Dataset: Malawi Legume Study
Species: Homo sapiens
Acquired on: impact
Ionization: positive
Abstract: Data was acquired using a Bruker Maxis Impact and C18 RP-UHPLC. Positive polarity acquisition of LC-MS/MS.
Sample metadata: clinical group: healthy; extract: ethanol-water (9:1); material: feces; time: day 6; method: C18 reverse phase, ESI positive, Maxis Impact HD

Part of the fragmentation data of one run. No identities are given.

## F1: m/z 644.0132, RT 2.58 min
MZ: [84.0529,188.0750,333.0879,369.2038,392.1930,459.1077,476.0821,482.7845,505.5051,523.3322,570.2088,578.1121,602.0159,608.8312,617.7109,622.0698,641.0043,644.0187]
intensity: [7,5,6,5,6,7,7,6,7,6,6,5,16,6,6,6,21,100]

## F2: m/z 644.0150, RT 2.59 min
MZ: [84.0464,213.1361,373.9911,379.0792,415.2694,418.4189,461.1620,473.0389,475.1930,510.8656,535.1138,544.0065,602.0278,624.2852,634.2721,638.6279,640.9866,644.0114]
intensity: [7,9,7,7,7,7,7,7,7,11,6,6,10,7,6,8,16,100]

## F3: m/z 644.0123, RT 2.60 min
MZ: [116.0748,173.1325,214.1308,216.1102,223.1590,294.1830,304.0892,329.0025,355.2194,403.0350,439.1170,471.5027,509.7064,534.9694,550.3748,602.0184,640.9990,644.0084]
intensity: [5,7,6,6,6,5,7,6,6,6,6,5,5,8,6,6,24,100]

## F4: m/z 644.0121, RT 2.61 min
MZ: [207.9349,278.0166,337.1100,360.0789,362.7119,482.3510,509.6918,518.0021,525.1392,553.1430,570.6512,581.2554,602.0121,641.0079,641.2269,641.5377,642.1678,644.0104]
intensity: [4,4,5,4,4,4,4,4,4,4,5,4,10,18,5,4,4,100]

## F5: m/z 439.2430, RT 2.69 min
MZ: [119.0521,147.0475,148.0496,201.0609,204.1042,206.1198,207.1190,218.1212,221.1314,275.1760,277.1917,292.2032,293.2057,294.2177,295.2173,421.2118,423.2265,439.2408]
intensity: [11,100,16,6,36,49,6,10,5,8,14,33,8,59,8,7,6,21]

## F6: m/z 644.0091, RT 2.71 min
MZ: [162.0568,164.1273,188.1631,213.1203,311.1810,365.0078,373.7003,383.8924,497.0535,560.2819,567.9363,598.6010,602.0195,602.0708,641.0039,641.3105,641.4974,644.0095]
intensity: [5,6,5,7,5,6,6,5,5,8,5,6,15,5,24,7,13,100]

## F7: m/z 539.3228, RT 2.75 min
MZ: [100.0826,141.0760,147.0459,171.1530,175.0363,277.1879,375.2776,386.8770,393.2864,394.2882,417.0612,440.2628,446.0264,512.1003,526.2849,532.2823,537.2942,539.3217]
intensity: [6,9,49,30,6,27,6,7,41,18,9,9,8,7,8,6,12,100]

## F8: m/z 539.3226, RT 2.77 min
MZ: [119.0544,147.0505,171.1535,206.1217,277.1912,292.2173,307.1678,316.1694,327.1584,337.1030,344.6718,393.2859,416.6506,423.2302,456.0199,504.0570,537.3391,539.3242]
intensity: [8,14,18,16,8,4,3,3,3,4,3,9,4,4,3,4,4,100]

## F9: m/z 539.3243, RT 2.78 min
MZ: [147.0447,171.1552,201.1051,202.0590,206.1194,215.2388,228.9698,277.1945,303.8732,311.1568,321.1898,393.2785,415.1621,431.1255,478.0934,515.0791,536.4578,539.3179]
intensity: [26,34,14,11,24,12,10,23,11,10,10,12,11,16,15,12,11,100]

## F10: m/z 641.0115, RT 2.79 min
MZ: [151.0910,187.9384,231.0188,265.1591,320.1373,403.2669,416.3852,443.2168,460.2277,484.1653,497.2725,520.0045,574.4946,581.5396,602.0034,602.0295,603.0823,617.9726]
intensity: [36,38,42,35,41,40,38,38,40,47,42,38,36,39,59,100,47,65]

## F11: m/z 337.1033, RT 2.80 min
MZ: [103.0655,116.0774,136.0533,143.1191,154.0768,177.0612,206.1023,225.1366,233.0303,254.0399,266.9819,269.1109,291.0307,294.9049,308.6749,313.9889,314.0171,337.1061]
intensity: [9,10,8,12,7,9,8,8,9,10,8,9,9,8,10,10,9,100]

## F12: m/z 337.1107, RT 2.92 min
MZ: [121.0327,150.0826,150.1341,159.0895,181.0361,197.9460,209.9556,241.1079,249.0977,263.0750,274.0729,280.8799,291.0558,316.1176,320.0739,320.9634,335.1479,335.1809]
intensity: [79,63,74,49,81,67,60,67,49,79,60,49,56,72,51,60,100,53]

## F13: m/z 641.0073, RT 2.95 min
MZ: [173.0979,198.1351,306.0737,343.1759,348.0303,349.1488,381.0973,382.7020,488.9767,495.1867,521.0288,555.5097,602.0289,602.0706,617.6738,630.2752,637.3223,640.9996]
intensity: [42,38,38,56,38,42,50,38,41,49,37,37,85,45,41,42,50,100]

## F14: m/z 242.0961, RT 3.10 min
MZ: [122.0393,137.0629,156.1430,160.9953,165.0571,174.0487,177.0312,179.0010,179.0191,183.0752,197.0141,213.0924,214.0752,215.0223,217.0830,222.0113,229.0876,242.0974]
intensity: [4,18,3,5,3,11,3,9,7,8,16,4,3,10,3,3,9,100]

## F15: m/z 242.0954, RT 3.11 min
MZ: [137.0639,138.0669,160.9958,168.1385,171.0737,174.0481,187.0736,197.0109,210.0244,211.0792,215.0245,220.0303,221.0163,228.0095,229.0880,231.9984,235.0845,242.0973]
intensity: [20,4,8,3,3,9,5,9,3,5,8,3,4,4,10,4,5,100]

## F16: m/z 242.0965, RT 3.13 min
MZ: [81.0773,92.0620,107.0825,124.0542,134.0762,137.0620,138.0372,160.0140,160.9907,161.9958,165.0627,174.0445,187.0801,194.0556,197.0089,200.1247,229.0839,242.0963]
intensity: [6,6,6,5,5,7,5,8,12,5,6,6,8,6,6,10,5,100]

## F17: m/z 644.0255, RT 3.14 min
MZ: [170.0582,177.0589,179.1458,182.1003,197.1253,202.9708,224.0203,231.1512,317.1780,380.0284,447.3622,519.5891,564.6255,567.3181,593.0840,602.0355,641.0024,642.2576]
intensity: [28,65,35,32,29,31,29,41,28,30,44,36,34,39,38,51,100,30]

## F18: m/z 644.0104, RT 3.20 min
MZ: [112.0920,136.9337,273.9550,300.9070,329.8244,367.0924,372.9446,401.9920,456.0787,497.3568,502.7383,540.5073,559.1312,594.3671,602.0198,603.5835,640.9998,644.0082]
intensity: [8,7,9,8,8,8,12,10,8,11,10,8,8,8,8,8,27,100]

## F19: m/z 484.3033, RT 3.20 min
MZ: [110.0738,112.0923,129.0687,180.1012,206.1218,214.1310,306.0741,307.1715,336.2303,337.2348,341.2153,393.7301,416.1182,438.2982,439.1637,440.8735,472.6746,484.3002]
intensity: [6,5,5,6,12,6,8,6,16,10,6,6,6,20,5,5,5,100]

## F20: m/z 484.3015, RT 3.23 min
MZ: [159.0098,176.1183,179.0606,187.1098,244.9686,252.1282,265.1571,268.9124,315.1710,327.9056,333.6557,372.7061,392.2011,403.1753,429.8450,435.5112,438.3081,484.3023]
intensity: [6,5,6,8,6,6,8,5,6,7,5,5,5,5,5,5,11,100]

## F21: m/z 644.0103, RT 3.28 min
MZ: [128.0759,167.0722,217.1599,265.9561,272.1362,286.1545,304.0851,371.1759,392.0393,403.2649,444.1471,602.0161,622.0221,633.3848,641.0146,641.5087,642.2998,644.0085]
intensity: [6,7,6,8,6,6,6,5,5,6,6,8,8,5,14,8,6,100]

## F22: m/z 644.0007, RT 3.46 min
MZ: [133.1108,161.1361,219.0140,279.0375,279.0645,312.0665,338.1430,381.0692,409.2449,423.0795,448.7490,521.9854,583.5184,602.0096,627.1151,628.7747,640.9993,642.3261]
intensity: [38,43,49,45,39,45,41,48,40,62,46,44,39,56,39,46,100,41]

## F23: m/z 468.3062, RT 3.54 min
MZ: [110.0751,156.0818,166.7964,172.9969,211.1373,241.0843,253.2946,327.1690,360.0411,369.7159,371.2743,404.3698,412.1115,423.2921,425.0739,427.2309,466.2936,468.3035]
intensity: [7,10,6,6,7,6,7,7,6,6,6,7,8,6,6,6,8,100]

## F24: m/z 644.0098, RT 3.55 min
MZ: [86.1090,159.1114,209.1386,221.0436,312.1952,335.1347,405.1886,492.2435,500.2403,553.3897,561.9978,602.0144,617.2684,625.2247,640.5923,641.0049,641.2816,644.0093]
intensity: [8,8,8,8,10,7,8,8,8,8,8,20,7,8,11,20,7,100]

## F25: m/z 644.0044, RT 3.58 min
MZ: [85.0716,86.1061,133.0871,178.9610,199.1304,376.0730,397.3148,426.0677,494.5999,496.8646,514.7586,559.9748,572.4149,602.0433,640.7275,641.0131,642.3734,642.5039]
intensity: [85,70,75,100,83,73,80,80,75,80,68,70,73,75,77,92,70,100]

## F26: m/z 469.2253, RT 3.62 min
MZ: [110.0782,189.1680,225.1250,253.1965,296.2251,335.2361,336.2395,343.0161,353.2576,354.2630,371.2640,411.0638,422.2938,433.2113,451.2096,452.2120,467.4199,469.2226]
intensity: [69,39,39,37,38,100,39,36,48,37,43,36,38,73,84,53,51,89]

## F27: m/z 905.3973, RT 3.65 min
MZ: [121.0711,160.0769,207.0646,301.1038,372.8832,496.2200,503.5628,546.2202,580.5665,610.6974,611.2462,628.4137,674.1074,693.8128,761.7001,794.1240,898.1931,905.3923]
intensity: [6,6,8,7,6,6,6,6,6,7,6,7,6,6,6,7,6,100]

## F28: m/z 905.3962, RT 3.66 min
MZ: [120.0828,186.8986,328.0219,498.3336,538.6161,568.6021,593.7858,617.1579,676.3911,680.1706,691.4542,747.8574,779.1630,781.1279,791.8445,870.8840,903.3815,905.3850]
intensity: [10,11,11,12,12,10,10,12,10,10,11,10,12,10,10,11,11,100]

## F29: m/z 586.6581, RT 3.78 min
MZ: [147.0480,180.1058,211.1295,218.1508,225.1418,256.1174,269.1326,299.1463,343.1655,344.1681,411.2302,464.2090,465.2291,467.2444,515.0612,533.2468,584.2928,584.9797]
intensity: [8,5,5,5,7,4,5,4,100,14,4,6,5,5,4,4,6,6]

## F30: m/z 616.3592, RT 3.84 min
MZ: [89.0644,212.9162,229.9270,245.9367,267.9455,274.9342,285.9497,287.9481,329.9599,331.9560,349.9621,393.9715,413.9726,455.9848,475.9898,477.9910,540.0101,558.0126]
intensity: [45,86,55,72,50,54,65,100,59,95,51,90,52,55,69,63,90,58]

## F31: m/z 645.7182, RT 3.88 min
MZ: [87.0485,147.0529,159.1282,167.0831,175.0874,201.1190,232.1050,285.1849,319.6741,411.2206,450.1372,535.2413,544.8102,569.9432,579.9195,596.1932,622.0405,644.0096]
intensity: [8,16,11,9,10,10,8,10,8,8,9,8,9,10,12,10,8,100]

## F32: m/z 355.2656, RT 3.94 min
MZ: [93.0735,107.0945,125.1392,131.0452,135.0934,149.1356,150.1005,161.1370,188.1384,199.1512,244.0753,261.1944,296.1865,312.1217,317.1674,336.6892,353.0136,355.2656]
intensity: [15,6,6,6,6,6,6,8,9,9,6,9,9,6,6,8,7,100]

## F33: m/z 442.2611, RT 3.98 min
MZ: [81.0772,116.0783,133.1061,137.0639,143.0687,144.0839,151.0759,177.0529,225.0476,323.3195,352.1028,353.2616,384.2159,399.2391,428.1350,440.2725,440.3157,442.2634]
intensity: [7,6,11,8,6,10,8,19,7,6,9,6,6,6,6,7,7,100]

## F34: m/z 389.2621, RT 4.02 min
MZ: [145.1057,147.1199,159.1210,195.1389,199.1548,209.1563,211.1489,227.1471,245.1579,300.0490,335.2324,353.2503,354.2535,355.2693,371.2553,372.2662,373.2736,389.2661]
intensity: [7,7,5,5,8,8,8,7,11,5,11,53,12,7,39,16,9,100]

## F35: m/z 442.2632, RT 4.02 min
MZ: [105.0723,107.0896,145.0304,149.0611,150.0654,158.9981,177.0581,178.0638,240.0532,308.0627,310.1721,319.0625,336.7022,351.0914,365.1801,419.4638,439.1903,442.2596]
intensity: [6,7,6,7,4,4,28,4,4,6,4,4,6,5,5,5,7,100]

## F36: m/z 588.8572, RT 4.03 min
MZ: [80.0613,87.0472,89.0657,102.0714,124.0846,133.0892,146.0986,155.1033,168.1119,177.1159,199.1262,221.1398,283.1854,331.1798,343.1659,344.1690,441.2659,464.2136]
intensity: [21,27,66,32,19,71,71,37,31,60,57,51,19,18,100,33,18,19]

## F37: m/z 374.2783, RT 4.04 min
MZ: [107.0916,119.0895,121.1088,133.1064,135.1239,145.1065,147.1189,159.1205,186.1371,197.1362,207.1380,211.1530,247.1725,261.1857,337.2502,355.2665,356.2636,374.2765]
intensity: [49,19,27,17,19,18,31,33,16,15,17,28,57,50,24,100,21,75]

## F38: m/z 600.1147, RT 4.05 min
MZ: [80.0594,87.0472,89.0642,133.0907,135.0939,146.0978,149.0919,153.8839,155.1021,168.1107,177.0574,177.1164,180.1102,207.1337,243.1499,299.1406,436.1452,587.1521]
intensity: [28,25,82,100,16,25,12,13,27,21,16,64,13,13,14,55,13,12]

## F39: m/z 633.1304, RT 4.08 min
MZ: [80.0615,87.0499,89.0648,102.0724,117.0961,124.0850,133.0891,144.0773,155.1025,177.1132,190.1208,199.1278,221.1428,232.1326,243.1595,309.1941,591.3701,622.0328]
intensity: [20,18,100,36,9,33,67,13,24,60,14,16,29,10,17,13,11,8]

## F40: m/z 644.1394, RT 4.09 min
MZ: [80.0605,87.0512,89.0636,102.0705,124.0859,133.0895,146.0983,155.1000,177.1165,188.1043,190.1223,199.1292,221.1409,243.1564,251.0796,265.1578,409.1825,642.2674]
intensity: [11,12,61,36,20,100,25,14,36,17,9,24,22,14,8,10,11,10]

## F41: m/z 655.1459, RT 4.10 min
MZ: [80.0591,87.0486,89.0651,102.0735,124.0838,133.0908,134.0948,146.0966,155.1052,168.1094,174.0676,177.1152,199.1081,199.1256,221.1459,287.1816,415.2535,653.6297]
intensity: [28,15,62,29,30,100,18,19,28,12,13,55,14,14,50,17,11,17]

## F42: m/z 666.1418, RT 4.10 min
MZ: [87.0493,89.0652,102.0722,124.0873,133.0894,134.0933,146.0991,155.0987,168.1050,177.1154,188.1066,199.1306,221.1419,243.1540,265.1678,622.0276,662.8441,666.1370]
intensity: [18,71,19,12,100,13,12,28,12,39,14,21,13,19,17,20,13,30]

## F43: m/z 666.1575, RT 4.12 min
MZ: [80.0621,87.0477,89.0640,102.0730,113.0628,124.0818,133.0881,146.0984,155.1037,177.1143,190.1259,199.1321,221.1394,263.1417,265.1606,379.9947,591.3581,622.0339]
intensity: [17,14,96,45,13,39,100,16,24,50,12,48,38,19,14,14,17,27]

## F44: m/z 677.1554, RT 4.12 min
MZ: [80.0596,87.0475,89.0637,102.0713,131.0735,133.0642,133.0892,146.0983,155.1045,177.1138,188.1041,190.1210,199.1251,221.1374,243.1519,254.1443,265.1577,353.2132]
intensity: [19,20,99,28,20,11,100,19,21,65,17,15,33,37,11,14,11,12]

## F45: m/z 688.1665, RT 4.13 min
MZ: [87.0485,89.0649,102.0732,124.0840,131.0742,133.0897,146.0951,147.1187,155.1036,168.1102,175.0996,177.1145,199.1312,221.1399,232.1299,243.1542,265.1580,309.1934]
intensity: [19,81,33,37,15,100,21,12,38,19,18,64,56,37,11,34,19,13]

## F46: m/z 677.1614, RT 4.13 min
MZ: [80.0623,87.0480,89.0642,90.0681,102.0731,124.0854,133.0894,144.0783,146.0987,174.0706,177.1143,199.1267,221.1405,232.1265,243.1509,265.1696,309.1865,437.2410]
intensity: [14,14,42,14,17,14,100,12,12,11,48,21,26,9,21,14,15,13]

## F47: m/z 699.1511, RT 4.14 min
MZ: [87.0489,89.0649,102.0736,117.0934,124.0832,133.0904,144.0818,146.0997,168.1105,177.1155,199.1319,221.1397,222.1414,225.1136,243.1524,265.1642,276.1601,699.1445]
intensity: [29,87,24,15,37,100,22,26,21,77,43,28,19,14,20,21,13,31]

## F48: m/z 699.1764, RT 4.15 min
MZ: [80.0601,87.0486,89.0648,102.0735,107.0741,117.0965,124.0849,133.0902,146.0969,155.1032,168.1103,175.0996,177.1154,190.1232,199.1247,221.1439,265.1645,309.1984]
intensity: [12,22,61,19,11,22,20,100,12,33,17,12,80,9,24,32,20,13]

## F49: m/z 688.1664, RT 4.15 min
MZ: [89.0644,102.0742,107.1287,124.0856,131.0734,133.0900,146.0945,155.1003,164.1054,168.1101,177.1164,186.1182,190.1214,199.1282,221.1420,232.1407,243.1555,685.2617]
intensity: [62,39,15,42,16,100,23,34,21,22,37,15,25,19,38,14,25,16]

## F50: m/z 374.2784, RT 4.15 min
MZ: [119.0878,131.0897,133.1051,135.1198,147.1213,159.1209,161.1351,173.1380,185.1359,187.1526,211.1497,229.1617,247.1708,261.1832,337.2527,355.2647,356.2701,374.2778]
intensity: [21,14,22,17,23,19,14,13,14,11,26,11,45,10,18,100,38,65]

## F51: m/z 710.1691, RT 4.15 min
MZ: [80.0597,89.0649,102.0746,111.0792,117.0962,124.0855,131.0722,133.0890,146.0985,168.1097,177.1145,188.1064,212.1351,221.1398,243.1589,265.1632,276.1603,298.1729]
intensity: [13,100,19,12,15,32,15,80,36,22,60,12,15,38,34,12,12,16]

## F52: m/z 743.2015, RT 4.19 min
MZ: [80.0597,87.0489,89.0638,102.0736,124.0843,133.0902,144.0810,146.0973,155.1009,168.1108,175.0975,177.1161,190.1236,199.1279,221.1420,263.1513,265.1641,327.1992]
intensity: [28,14,94,19,35,100,22,24,32,15,15,61,15,26,49,11,25,13]

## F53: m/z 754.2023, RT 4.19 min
MZ: [80.0575,87.0493,89.0642,102.0722,113.0647,117.0942,124.0837,133.0898,146.1010,155.1027,166.0957,168.1133,177.1153,199.1299,221.1427,243.1542,265.1700,309.1904]
intensity: [10,33,96,26,12,13,38,100,15,16,12,19,73,29,26,20,16,13]

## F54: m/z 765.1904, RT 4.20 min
MZ: [87.0499,89.0655,102.0724,117.0963,124.0890,133.0895,161.1223,177.1150,191.7714,199.1288,210.1198,221.1405,243.1547,265.1741,287.1819,762.7169,763.6782,765.1872]
intensity: [21,76,33,30,24,100,15,52,13,37,21,33,60,21,12,17,14,38]

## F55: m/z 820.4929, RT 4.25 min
MZ: [80.0589,87.0490,89.0645,102.0702,113.0634,124.0844,133.0897,146.0964,155.0980,168.1093,175.0946,177.1137,199.1287,221.1393,243.1541,265.1636,309.1906,353.2162]
intensity: [13,34,80,15,12,37,100,14,17,13,18,90,23,29,33,30,14,20]

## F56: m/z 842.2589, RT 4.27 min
MZ: [80.0598,87.0492,89.0646,102.0713,124.0846,131.0730,133.0887,146.0968,155.0971,177.1144,190.1264,199.1281,221.1393,243.1539,265.1638,287.1762,309.1912,839.9808]
intensity: [14,26,82,22,12,15,88,16,13,100,18,11,45,43,12,21,14,17]

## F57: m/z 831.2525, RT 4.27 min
MZ: [80.0606,87.0478,89.0644,117.0951,124.0840,133.0892,146.0976,168.1124,175.0987,177.1143,199.1276,221.1415,243.1487,265.1643,397.2447,429.2620,430.2632,829.7337]
intensity: [14,21,50,10,20,100,21,13,19,31,20,32,21,19,14,32,10,11]

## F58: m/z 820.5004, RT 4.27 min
MZ: [80.0611,87.0517,89.0639,102.0732,124.0769,133.0888,161.1217,168.1098,177.1145,188.1062,199.1290,219.1235,221.1395,243.1532,265.1646,287.1771,324.1987,441.2678]
intensity: [16,28,100,24,15,98,15,26,76,13,14,19,26,18,33,20,14,12]

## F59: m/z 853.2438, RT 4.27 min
MZ: [80.0593,87.0492,89.0648,102.0722,117.0911,124.0849,133.0885,146.0985,155.1027,177.1156,199.1272,221.1384,243.1517,265.1664,309.1949,353.2148,851.7279,853.2394]
intensity: [10,17,72,13,13,20,100,23,17,36,26,30,23,32,11,13,10,21]

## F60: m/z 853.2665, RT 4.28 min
MZ: [80.0597,87.0483,89.0642,102.0725,117.0956,124.0839,133.0885,146.0969,155.1030,168.1094,175.1000,177.1151,190.1202,199.1277,221.1418,243.1546,265.1642,287.1826]
intensity: [22,30,64,21,19,21,100,20,22,10,12,46,10,31,60,34,32,11]
